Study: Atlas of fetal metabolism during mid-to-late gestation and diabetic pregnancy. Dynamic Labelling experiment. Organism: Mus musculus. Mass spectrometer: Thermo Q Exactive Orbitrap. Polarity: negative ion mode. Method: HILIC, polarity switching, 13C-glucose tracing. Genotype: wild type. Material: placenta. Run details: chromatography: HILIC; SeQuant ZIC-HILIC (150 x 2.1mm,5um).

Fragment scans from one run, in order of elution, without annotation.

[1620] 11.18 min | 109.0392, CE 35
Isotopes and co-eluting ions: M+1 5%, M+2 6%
- 51.777|54
- 54.776|61
- 56.835|58
- 59.484|58
- 60.817|58
- 66.055|60
- 67.017|100
- 83.012|65
- 101.466|90

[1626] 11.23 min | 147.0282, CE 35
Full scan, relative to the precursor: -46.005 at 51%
- 59.998|13
- 76.042|15
- 85.028|56
- 87.007|32
- 99.965|17
- 101.023|26
- 103.038|32
- 129.017|100
- 147.028|66

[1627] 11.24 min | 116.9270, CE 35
- 73.028|1
- 99.924|22
- 116.927|100

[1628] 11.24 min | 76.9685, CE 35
- 58.970|1
- 59.966|1
- 76.968|100

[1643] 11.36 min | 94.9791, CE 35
- 76.968|100
- 94.979|57

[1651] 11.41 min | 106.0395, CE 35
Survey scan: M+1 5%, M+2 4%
- 50.669|1
- 58.250|1
- 64.018|10
- 65.013|12
- 73.403|1
- 91.185|2
- 106.039|100

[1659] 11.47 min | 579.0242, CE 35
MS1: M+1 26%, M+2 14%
- 78.957|91
- 96.968|32
- 111.018|63
- 111.075|10
- 133.129|14
- 158.924|100
- 180.157|11
- 239.991|13
- 254.990|19
- 272.956|34
- 289.750|16
- 329.001|12
- 384.983|25
- 402.993|36
- 428.746|14
- 455.404|11

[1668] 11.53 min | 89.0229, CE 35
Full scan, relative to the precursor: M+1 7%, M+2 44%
- 73.010|15
- 79.004|4
- 89.023|100

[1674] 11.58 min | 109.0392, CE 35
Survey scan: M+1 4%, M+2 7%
- 57.301|59
- 59.414|71
- 65.580|73
- 66.854|64
- 67.017|100
- 83.012|69
- 106.294|76

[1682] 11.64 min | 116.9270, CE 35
- 73.028|2
- 99.924|22
- 116.927|100

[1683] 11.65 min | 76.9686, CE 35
- 59.966|1
- 76.968|100

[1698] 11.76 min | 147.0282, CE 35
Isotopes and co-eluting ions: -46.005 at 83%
- 76.929|33
- 87.008|73
- 147.028|100

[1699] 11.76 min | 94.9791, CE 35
- 76.968|100
- 94.979|51

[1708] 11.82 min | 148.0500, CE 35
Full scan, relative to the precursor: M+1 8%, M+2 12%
- 60.548|86
- 61.654|100
- 103.010|87
- 103.708|99

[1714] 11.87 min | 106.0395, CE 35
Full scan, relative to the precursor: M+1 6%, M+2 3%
- 64.018|10
- 65.013|13
- 81.962|2
- 106.040|100

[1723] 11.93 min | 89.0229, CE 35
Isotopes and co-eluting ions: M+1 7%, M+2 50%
- 54.014|4
- 57.020|4
- 73.010|19
- 89.023|100

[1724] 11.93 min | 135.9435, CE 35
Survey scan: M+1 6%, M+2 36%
- 109.940|100
- 135.943|72

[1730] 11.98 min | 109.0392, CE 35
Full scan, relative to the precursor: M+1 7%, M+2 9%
- 61.906|48
- 62.807|63
- 68.013|100
- 70.071|54
- 73.873|52
- 75.412|65
- 77.378|57
- 96.522|56
- 100.294|60

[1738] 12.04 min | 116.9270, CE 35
- 73.028|1
- 99.924|21
- 116.927|100

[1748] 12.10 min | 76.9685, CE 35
- 59.966|1
- 76.968|100

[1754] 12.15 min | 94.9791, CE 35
- 76.968|100
- 94.979|50

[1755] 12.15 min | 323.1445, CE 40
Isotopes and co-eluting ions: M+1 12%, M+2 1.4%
- 59.012|42
- 71.012|49
- 72.992|11
- 85.028|4
- 87.007|6
- 89.023|100
- 101.023|55
- 113.023|17
- 119.034|33
- 119.041|7
- 126.055|4
- 143.081|78
- 249.922|4
- 296.905|6
- 311.378|4
- 323.144|14

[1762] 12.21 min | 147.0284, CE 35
- 87.007|62
- 142.913|41
- 147.027|100

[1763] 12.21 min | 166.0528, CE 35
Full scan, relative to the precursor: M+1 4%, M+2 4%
- 79.956|38
- 80.964|3
- 166.053|100

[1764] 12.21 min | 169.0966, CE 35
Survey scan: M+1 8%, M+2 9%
- 71.012|7
- 96.968|4
- 125.095|10
- 169.097|100

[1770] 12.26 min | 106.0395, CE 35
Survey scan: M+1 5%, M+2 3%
- 64.018|7
- 65.013|15
- 106.039|100

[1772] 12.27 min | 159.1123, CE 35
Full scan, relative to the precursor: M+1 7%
- 78.958|16
- 88.094|1
- 106.040|2
- 106.136|1
- 113.059|2
- 118.940|3
- 122.054|1
- 127.111|1
- 159.112|100

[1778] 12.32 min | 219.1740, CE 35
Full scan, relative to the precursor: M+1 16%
- 78.958|2
- 171.936|1
- 219.174|100

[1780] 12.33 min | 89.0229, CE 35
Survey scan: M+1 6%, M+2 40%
- 66.192|4
- 73.010|12
- 84.268|4
- 89.023|100

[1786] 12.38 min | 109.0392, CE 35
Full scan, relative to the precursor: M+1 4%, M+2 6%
- 53.827|75
- 70.352|100

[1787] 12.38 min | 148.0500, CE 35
- 63.073|78
- 79.956|94
- 102.964|85
- 106.039|100

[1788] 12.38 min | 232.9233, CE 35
- 214.912|100
- 232.923|64

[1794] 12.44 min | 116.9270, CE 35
- 60.992|1
- 73.028|2
- 99.924|21
- 116.927|100

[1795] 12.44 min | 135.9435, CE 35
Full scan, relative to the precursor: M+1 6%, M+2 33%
- 109.940|100
- 135.943|72

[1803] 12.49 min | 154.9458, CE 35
- 76.969|1
- 101.925|1
- 136.935|1
- 154.946|100

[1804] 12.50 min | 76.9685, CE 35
- 59.966|1
- 76.968|100

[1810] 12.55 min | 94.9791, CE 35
- 76.968|100
- 94.979|53

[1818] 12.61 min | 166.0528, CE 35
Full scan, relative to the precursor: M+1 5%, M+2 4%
- 79.956|37
- 80.964|3
- 166.053|100

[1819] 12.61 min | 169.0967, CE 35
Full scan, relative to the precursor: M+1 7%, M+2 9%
- 71.012|8
- 82.113|3
- 96.872|3
- 125.096|5
- 169.097|100

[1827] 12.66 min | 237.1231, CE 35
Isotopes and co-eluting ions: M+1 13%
- 193.133|16
- 218.911|3
- 237.123|100

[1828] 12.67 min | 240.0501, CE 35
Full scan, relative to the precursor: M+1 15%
- 110.023|100
- 128.034|8

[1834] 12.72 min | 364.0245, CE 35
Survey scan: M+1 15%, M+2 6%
- 70.939|9
- 111.007|44
- 129.018|18
- 166.011|9
- 166.047|25
- 194.005|22
- 194.042|58
- 216.024|21
- 232.019|14
- 233.996|11
- 238.033|27
- 243.138|10
- 250.033|11
- 258.033|17
- 260.014|100
- 284.014|92
- 285.994|34
- 302.069|10

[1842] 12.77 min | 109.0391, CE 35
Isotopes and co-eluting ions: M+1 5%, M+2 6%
- 67.017|100
- 68.012|67
- 83.012|53
- 83.049|80
- 94.924|58

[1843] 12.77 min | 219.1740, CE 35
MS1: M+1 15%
- 73.981|1
- 219.174|100

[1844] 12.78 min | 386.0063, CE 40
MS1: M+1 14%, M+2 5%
- 79.092|8
- 83.896|9
- 260.014|15
- 281.995|13
- 300.006|100

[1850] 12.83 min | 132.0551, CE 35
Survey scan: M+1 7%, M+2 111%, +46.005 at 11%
- 71.012|11
- 91.029|11
- 106.039|7
- 115.002|21
- 115.919|100

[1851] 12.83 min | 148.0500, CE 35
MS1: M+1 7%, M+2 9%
- 55.005|49
- 64.037|55
- 71.876|65
- 121.028|100
- 144.915|64

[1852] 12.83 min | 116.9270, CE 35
- 60.992|1
- 73.028|2
- 99.924|20
- 116.927|100

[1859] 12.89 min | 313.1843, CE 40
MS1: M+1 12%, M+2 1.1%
- 145.097|100

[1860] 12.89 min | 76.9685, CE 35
- 59.966|1
- 76.969|100

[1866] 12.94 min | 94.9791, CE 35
- 76.968|100
- 94.979|48

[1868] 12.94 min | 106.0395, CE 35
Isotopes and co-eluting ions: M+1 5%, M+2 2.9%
- 51.129|1
- 55.881|1
- 64.018|10
- 65.013|14
- 68.528|2
- 104.229|1
- 106.039|100

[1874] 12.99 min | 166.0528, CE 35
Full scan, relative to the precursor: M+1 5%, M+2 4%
- 79.956|35
- 80.964|3
- 166.053|100

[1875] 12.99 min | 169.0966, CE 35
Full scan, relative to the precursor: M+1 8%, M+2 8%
- 71.012|9
- 125.096|6
- 169.097|100

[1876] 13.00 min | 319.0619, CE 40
- 145.097|100
- 154.946|25
- 172.956|13

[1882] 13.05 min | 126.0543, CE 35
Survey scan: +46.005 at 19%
- 51.294|64
- 67.184|68
- 76.918|72
- 91.187|100
- 93.871|77
- 119.099|89

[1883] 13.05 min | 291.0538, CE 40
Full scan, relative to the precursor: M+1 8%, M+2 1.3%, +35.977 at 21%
- 79.956|5
- 145.097|100
- 163.047|8
- 181.058|16
- 287.023|4

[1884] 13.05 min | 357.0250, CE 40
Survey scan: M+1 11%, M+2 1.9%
- 56.078|5
- 145.097|100
- 163.048|13
- 171.958|10
- 181.058|26
- 186.185|7
- 188.938|84
- 204.135|7
- 206.949|51
- 255.134|7
- 257.161|7
- 266.957|7
- 270.084|7
- 271.972|10
- 287.022|35
- 327.015|22
- 338.860|7

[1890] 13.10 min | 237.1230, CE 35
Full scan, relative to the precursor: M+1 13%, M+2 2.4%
- 87.959|2
- 92.098|2
- 101.887|2
- 121.956|2
- 148.034|2
- 193.133|15
- 201.174|2
- 237.123|100

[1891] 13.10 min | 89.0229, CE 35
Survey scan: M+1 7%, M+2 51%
- 50.653|4
- 62.864|4
- 66.104|5
- 73.010|13
- 85.382|4
- 89.023|100

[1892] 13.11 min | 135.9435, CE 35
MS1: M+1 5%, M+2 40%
- 109.940|100
- 135.943|64

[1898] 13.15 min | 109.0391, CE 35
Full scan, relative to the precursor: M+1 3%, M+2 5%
- 51.403|80
- 68.013|100
- 81.479|83
- 90.282|84

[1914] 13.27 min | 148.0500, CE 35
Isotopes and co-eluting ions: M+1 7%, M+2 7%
- 87.600|74
- 97.124|87
- 97.339|74
- 128.469|99
- 141.183|83
- 143.007|100

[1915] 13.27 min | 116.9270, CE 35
- 73.028|2
- 99.924|20
- 116.927|100

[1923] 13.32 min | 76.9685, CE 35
- 58.970|1
- 59.966|1
- 76.968|100

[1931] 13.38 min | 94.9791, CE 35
- 76.968|100
- 94.979|53

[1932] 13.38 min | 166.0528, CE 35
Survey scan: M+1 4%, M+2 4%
- 79.956|35
- 80.964|3
- 166.053|100

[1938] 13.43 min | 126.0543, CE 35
- 54.910|83
- 63.393|86
- 69.986|100

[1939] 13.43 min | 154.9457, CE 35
- 136.935|1
- 136.947|1
- 146.916|1
- 154.945|100

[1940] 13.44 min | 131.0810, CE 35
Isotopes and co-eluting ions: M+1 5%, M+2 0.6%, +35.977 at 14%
- 65.013|1
- 69.003|1
- 87.043|2
- 89.013|2
- 95.104|1
- 107.999|1
- 113.070|2
- 131.081|100

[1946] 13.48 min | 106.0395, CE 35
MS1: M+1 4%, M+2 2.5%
- 64.018|6
- 64.021|1
- 65.013|12
- 106.039|100

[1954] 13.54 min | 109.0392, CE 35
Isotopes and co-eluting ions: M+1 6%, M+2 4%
- 59.031|65
- 64.974|74
- 70.607|80
- 72.859|81
- 81.419|77
- 91.185|100
- 92.304|73
- 93.806|76

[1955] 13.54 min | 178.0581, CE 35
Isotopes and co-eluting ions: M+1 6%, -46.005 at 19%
- 83.060|2
- 108.055|5
- 110.071|3
- 112.039|2
- 119.070|1
- 130.037|2
- 133.871|1
- 148.047|14
- 176.043|6
- 178.058|100

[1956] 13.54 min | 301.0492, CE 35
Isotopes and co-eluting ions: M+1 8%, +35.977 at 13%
- 178.058|100
- 195.085|17
- 284.022|5
